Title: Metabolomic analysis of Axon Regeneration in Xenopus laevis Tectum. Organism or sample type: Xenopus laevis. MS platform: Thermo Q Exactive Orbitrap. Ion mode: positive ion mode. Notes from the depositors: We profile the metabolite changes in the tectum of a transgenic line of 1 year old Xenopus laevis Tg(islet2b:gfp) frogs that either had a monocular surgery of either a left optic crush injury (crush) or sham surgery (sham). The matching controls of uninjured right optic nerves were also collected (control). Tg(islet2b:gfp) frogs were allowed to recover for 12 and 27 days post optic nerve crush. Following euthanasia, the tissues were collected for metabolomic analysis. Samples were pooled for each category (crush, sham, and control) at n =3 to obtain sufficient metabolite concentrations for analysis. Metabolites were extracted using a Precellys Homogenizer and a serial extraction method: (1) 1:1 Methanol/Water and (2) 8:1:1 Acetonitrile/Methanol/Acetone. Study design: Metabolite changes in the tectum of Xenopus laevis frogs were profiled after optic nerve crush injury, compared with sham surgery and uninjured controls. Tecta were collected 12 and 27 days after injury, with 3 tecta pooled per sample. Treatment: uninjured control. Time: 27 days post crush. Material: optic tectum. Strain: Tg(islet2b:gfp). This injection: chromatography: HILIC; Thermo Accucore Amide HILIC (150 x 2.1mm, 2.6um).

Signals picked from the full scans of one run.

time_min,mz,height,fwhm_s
1.04,317.048,2.4e5,5
1.04,499.220,2.4e5,4
1.04,600.466,2.4e5,5
1.04,144.138,2.4e5,4
1.04,181.133,2.4e5,4
1.04,472.361,2.4e5,4
1.04,556.440,2.4e5,4
1.04,289.140,2.4e5,5
1.04,254.283,2.3e5,4
1.04,214.216,2.3e5,5
1.04,277.077,2.2e5,4
1.04,452.320,2.2e5,5
1.04,440.357,2.2e5,4
1.04,224.185,2.2e5,5
1.04,396.331,2.2e5,5
1.04,434.311,2.2e5,5
1.04,380.336,2.2e5,4
1.04,564.357,2.2e5,4
1.04,729.416,2.2e5,4
1.04,528.409,2.2e5,4
1.04,608.383,2.1e5,4
1.04,752.513,2.1e5,4
1.04,155.154,2.1e5,4
1.04,150.127,2.1e5,4
1.04,405.260,2.1e5,4
1.04,625.390,2.1e5,4
1.04,270.314,2.0e5,5
1.04,659.351,2.0e5,5
1.04,366.320,2.0e5,5
1.04,148.096,2.0e5,5
1.04,425.286,2.0e5,4
1.04,763.377,2.0e5,4
1.04,703.377,2.0e5,4
1.04,163.111,2.0e5,6
1.04,294.278,2.0e5,4
1.04,71.082,1.9e5,4
1.04,680.478,1.9e5,4
1.04,457.275,1.9e5,4
1.04,506.323,1.9e5,4
1.04,586.450,1.9e5,4
1.04,796.539,1.9e5,4
1.04,479.357,1.9e5,5
1.04,455.194,1.9e5,5
1.04,669.416,1.9e5,4
1.04,414.214,1.9e5,5
1.04,437.192,1.8e5,4
1.04,283.174,1.8e5,7
1.04,115.123,1.8e5,4
1.04,399.249,1.8e5,4
1.04,487.359,1.8e5,4
1.04,122.096,1.8e5,4
1.04,136.112,1.8e5,4
1.04,459.327,1.8e5,5
1.04,443.333,1.8e5,4
1.04,310.273,1.7e5,4
1.04,114.066,1.7e5,7
1.04,280.190,1.7e5,5
1.04,228.195,1.7e5,12
1.04,316.320,1.7e5,6
1.04,129.138,1.7e5,4
1.04,222.169,1.7e5,4
1.04,255.156,1.7e5,5
1.04,516.388,1.6e5,4
1.04,219.094,1.6e5,9
1.04,428.336,1.6e5,5
1.04,188.164,1.6e5,4
1.04,444.307,1.6e5,6
1.04,168.151,1.6e5,4
1.04,541.260,1.6e5,5
1.04,401.286,1.6e5,5
1.04,376.258,1.5e5,5
1.04,202.179,1.5e5,4
1.04,473.263,1.5e5,5
1.04,452.393,1.5e5,5
1.04,391.192,1.5e5,4
1.04,193.181,1.5e5,6
1.04,117.102,1.5e5,5
1.04,101.107,1.5e5,4
1.04,477.342,1.5e5,4
1.04,713.442,1.5e5,5
1.04,415.302,1.5e5,6
1.04,230.247,1.5e5,6
1.04,644.492,1.5e5,4
1.04,342.211,1.4e5,5
1.04,721.504,1.4e5,6
1.04,658.508,1.4e5,5
1.04,389.249,1.4e5,5
1.04,116.143,1.4e5,4
1.04,334.286,1.4e5,4
1.04,174.148,1.4e5,9
1.04,340.257,1.4e5,7
1.04,276.268,1.4e5,5
1.04,303.140,1.4e5,5
1.04,525.286,1.3e5,6
1.13,173.107,5.9e5,8
1.13,460.268,5.3e5,4
1.13,180.058,5.3e5,8
1.13,208.117,5.1e5,4
1.13,453.166,3.8e5,8
1.13,342.101,3.4e5,8
1.13,172.169,2.8e5,8
1.13,186.185,2.5e5,8
1.13,432.237,2.5e5,4
1.13,483.164,2.4e5,9
1.13,289.140,2.3e5,9
1.13,160.133,2.0e5,9
1.13,632.302,2.0e5,8
1.13,144.138,1.8e5,10
1.13,659.581,1.6e5,4
1.13,297.297,1.5e5,9
1.16,95.061,1.3e6,6
1.16,87.092,3.8e5,4
1.16,121.016,3.3e5,4
1.16,81.988,3.1e5,6
1.16,342.336,3.0e5,9
1.16,272.294,2.0e5,7
1.18,118.086,1.4e6,7
1.18,125.107,1.2e6,8
1.18,233.200,1.1e6,7
1.18,349.182,1.0e6,6
1.18,153.138,1.0e6,7
1.18,132.003,8.4e5,5
1.18,277.104,8.2e5,5
1.18,321.130,8.1e5,7
1.18,346.309,7.8e5,7
1.18,296.294,7.3e5,8
1.18,393.208,7.2e5,5
1.18,118.123,6.8e5,7
1.18,664.461,6.7e5,8
1.18,233.078,6.7e5,5
1.18,87.100,6.7e5,5
1.18,365.156,6.6e5,7
1.18,328.232,6.5e5,6
1.18,132.102,6.4e5,8
1.18,215.125,6.1e5,5
1.18,708.487,5.4e5,8
1.18,312.289,5.3e5,7
1.18,270.278,5.3e5,7
1.18,331.208,5.3e5,5
1.18,318.278,5.2e5,7
1.18,313.197,5.1e5,5
1.18,326.377,5.0e5,7
1.18,409.182,4.7e5,7
1.18,182.190,4.7e5,5
1.18,597.338,4.6e5,7
1.18,81.045,4.6e5,5
1.18,116.107,4.5e5,7
1.18,587.273,4.4e5,7
1.18,69.045,4.3e5,5
1.18,641.364,4.3e5,7
1.18,553.312,4.3e5,7
1.18,141.138,4.1e5,7
1.18,348.325,4.1e5,7
1.18,314.304,4.1e5,7
1.18,537.338,4.0e5,6
1.18,203.175,3.9e5,7
1.18,453.208,3.8e5,7
1.18,449.286,3.8e5,7
1.18,130.159,3.7e5,7
1.18,119.118,3.7e5,7
1.18,631.299,3.7e5,7
1.18,449.347,3.5e5,5
1.18,90.977,3.5e5,5
1.18,308.242,3.5e5,5
1.18,123.079,3.5e5,6
1.18,111.092,3.5e5,7
1.18,543.247,3.3e5,7
1.18,158.154,3.2e5,7
1.18,368.424,3.2e5,8
1.18,150.127,3.1e5,4
1.18,242.283,3.0e5,7
1.18,625.390,3.0e5,5
1.18,509.286,3.0e5,7
1.18,338.260,2.8e5,8
1.18,468.388,2.8e5,5
1.18,100.112,2.8e5,7
1.18,615.325,2.8e5,5
1.18,240.966,2.8e5,5
1.18,675.325,2.7e5,7
1.18,115.123,2.7e5,5
1.18,499.221,2.6e5,7
1.18,366.291,2.6e5,7
1.18,302.283,2.5e5,7
1.18,126.091,2.5e5,8
1.18,398.240,2.4e5,8
1.18,400.304,2.4e5,7
1.18,371.091,2.3e5,7
1.18,465.260,2.3e5,7
1.18,121.974,2.3e5,6
1.18,165.138,2.3e5,5
1.18,285.327,2.2e5,5
1.18,200.200,2.2e5,7
1.18,285.289,2.1e5,7
1.18,752.513,2.1e5,7
1.18,719.351,2.1e5,7
1.18,228.231,2.1e5,8
1.18,374.340,2.1e5,8
1.18,172.979,2.1e5,6
1.18,497.234,2.1e5,6
1.18,280.299,2.1e5,8
1.18,685.390,2.1e5,8
1.18,438.377,2.1e5,8
1.18,122.096,2.1e5,5
1.18,254.283,2.1e5,8
1.18,405.260,2.1e5,7
1.18,183.149,2.0e5,7
1.18,454.372,2.0e5,5
1.18,148.096,2.0e5,5
1.18,299.305,2.0e5,7
1.18,181.133,1.9e5,8
1.18,91.054,1.8e5,6
1.18,114.128,1.8e5,7
1.18,270.315,1.8e5,7
1.18,275.146,1.8e5,8
1.18,255.156,1.8e5,5
1.18,71.082,1.8e5,7
1.18,140.068,1.8e5,8
1.18,189.052,1.8e5,5
1.18,525.286,1.8e5,4
1.18,127.123,1.7e5,7
1.18,250.201,1.7e5,5
1.18,242.247,1.7e5,7
1.18,633.296,1.7e5,9
1.18,659.351,1.7e5,5
1.18,312.361,1.7e5,8
1.18,226.951,1.6e5,5
1.18,729.416,1.6e5,10
1.18,326.252,1.6e5,8
1.18,129.138,1.6e5,7
1.18,608.383,1.6e5,8
1.18,763.377,1.5e5,6
1.18,424.362,1.5e5,9
1.18,586.450,1.5e5,5
1.18,414.214,1.5e5,8
1.18,387.086,1.4e5,10
1.18,545.244,1.4e5,7
1.18,136.112,1.4e5,5
1.18,108.081,1.4e5,7
1.18,405.052,1.4e5,9
1.18,94.065,1.4e5,5
1.18,179.035,1.4e5,8
1.18,202.179,1.3e5,9
1.18,229.140,1.3e5,6
1.18,101.108,1.3e5,6
1.20,139.123,1.0e6,8
1.20,212.149,8.5e5,5
1.20,228.268,6.0e5,9
1.20,156.042,3.2e5,7
1.20,301.074,1.8e5,8
1.22,620.435,1.4e6,8
1.22,488.356,1.3e6,8
1.22,654.396,1.2e6,6
1.22,522.317,1.2e6,6
1.22,324.150,1.2e6,8
1.22,284.206,1.2e6,6
1.22,421.316,1.1e6,8
1.22,240.180,1.1e6,5
1.22,476.305,1.0e6,6
1.22,352.181,9.6e5,8
1.22,144.982,8.5e5,7
1.22,195.122,8.3e5,6
1.22,393.285,7.9e5,9
1.22,478.291,7.7e5,8
1.22,444.330,7.3e5,8
1.22,493.312,7.3e5,6
1.22,337.145,7.2e5,9
1.22,698.422,7.0e5,8
1.22,277.113,6.7e5,8
1.22,173.078,6.2e5,8
1.22,527.273,5.9e5,6
1.22,239.148,5.5e5,8
1.22,520.331,5.4e5,6
1.22,196.205,5.3e5,6
1.22,268.211,4.8e5,8
1.22,437.234,4.7e5,6
1.22,742.448,4.5e5,8
1.22,483.247,4.5e5,6
1.22,251.184,4.1e5,8
1.22,571.299,4.1e5,6
1.22,372.258,4.0e5,4
1.22,482.403,3.5e5,6
1.22,526.430,3.5e5,8
1.22,313.320,3.3e5,8
1.22,146.980,3.3e5,8
1.22,296.242,3.2e5,5
1.22,279.083,3.1e5,8
1.22,472.362,2.9e5,6
1.22,564.357,2.8e5,6
1.22,581.364,2.7e5,8
1.22,786.474,2.5e5,8
1.22,560.414,2.5e5,5
1.22,512.414,2.5e5,8
1.22,516.388,2.4e5,6
1.22,481.260,2.3e5,6
1.22,123.055,2.3e5,7
1.22,708.509,2.3e5,5
1.22,556.440,2.3e5,6
1.22,179.063,2.3e5,12
1.22,258.278,2.2e5,8
1.22,570.456,2.2e5,8
1.22,498.398,2.2e5,8
1.22,434.265,2.2e5,8
1.22,439.221,2.2e5,8
1.22,425.286,2.2e5,8
1.22,542.424,2.1e5,6
1.22,214.216,2.1e5,8
1.22,506.323,2.1e5,8
1.22,614.482,2.1e5,8
1.22,271.273,2.0e5,9
1.22,416.284,2.0e5,6
1.22,462.296,1.7e5,6
1.22,222.169,1.7e5,6
1.22,484.383,1.7e5,8
1.22,703.377,1.7e5,7
1.22,389.249,1.6e5,6
1.22,169.169,1.6e5,8
1.22,277.077,1.6e5,6
1.22,155.154,1.5e5,7
1.22,428.336,1.5e5,6
1.22,336.273,1.5e5,5
1.22,141.102,1.5e5,10
1.22,528.409,1.5e5,8
1.22,270.190,1.5e5,8
1.22,224.185,1.5e5,9
1.22,443.333,1.4e5,8
1.22,796.539,1.4e5,6
1.22,461.271,1.4e5,9
1.22,440.357,1.4e5,8
1.22,212.200,1.3e5,9
1.25,79.990,8.4e5,3
1.36,270.279,1.4e6,4
1.36,130.159,1.4e6,4
1.36,488.357,1.3e6,4
1.36,240.180,1.3e6,4
1.36,620.435,1.3e6,4
1.36,146.980,1.3e6,4
1.36,314.305,1.3e6,4
1.36,141.138,1.3e6,4
1.36,432.279,1.3e6,4
1.36,337.146,1.2e6,4
1.36,90.977,1.2e6,7
1.36,597.338,1.2e6,4
1.36,147.121,1.2e6,5
1.36,522.318,1.2e6,4
1.36,654.396,1.2e6,4
1.36,587.273,1.1e6,4
1.36,328.232,1.1e6,4
1.36,553.312,1.1e6,4
1.36,631.299,1.1e6,4
1.36,119.118,1.1e6,4
1.36,132.003,1.0e6,4
1.36,641.365,1.0e6,4
1.36,172.169,1.0e6,4
1.36,242.284,9.6e5,4
1.36,421.316,9.6e5,4
1.36,215.125,9.5e5,4
1.36,251.185,9.5e5,4
1.36,324.150,9.2e5,6
1.36,180.059,9.1e5,4
1.36,664.461,9.0e5,4
1.36,393.208,9.0e5,4
1.36,476.305,9.0e5,4
1.36,493.312,9.0e5,4
1.36,453.208,8.9e5,4
1.36,509.286,8.8e5,4
1.36,301.075,8.8e5,5
1.36,183.149,8.8e5,4
1.36,196.206,8.8e5,4
1.36,444.331,8.7e5,4
1.36,158.154,8.5e5,4
1.36,173.107,8.4e5,5
1.36,208.118,8.4e5,4
1.36,698.422,8.3e5,4
1.36,313.198,8.3e5,4
1.36,675.326,8.2e5,4
1.36,331.208,8.1e5,4
1.36,186.185,8.1e5,5
1.36,348.325,7.6e5,4
1.36,449.286,7.6e5,4
1.36,478.291,7.4e5,4
1.36,543.247,7.4e5,4
1.36,111.092,7.4e5,4
1.36,342.336,7.3e5,4
1.36,172.979,7.2e5,9
1.36,165.138,7.2e5,4
1.36,313.320,7.2e5,4
1.36,121.974,7.1e5,4
1.36,393.285,7.1e5,4
1.36,146.019,7.1e5,4
1.36,685.391,7.0e5,5
1.36,173.078,7.0e5,4
1.36,200.201,7.0e5,5
1.36,182.190,6.9e5,4
1.36,366.291,6.8e5,4
1.36,155.144,6.8e5,5
1.36,368.424,6.7e5,4
1.36,228.232,6.6e5,5
1.36,181.133,6.6e5,4
1.36,114.128,6.6e5,4
1.36,122.096,6.6e5,4
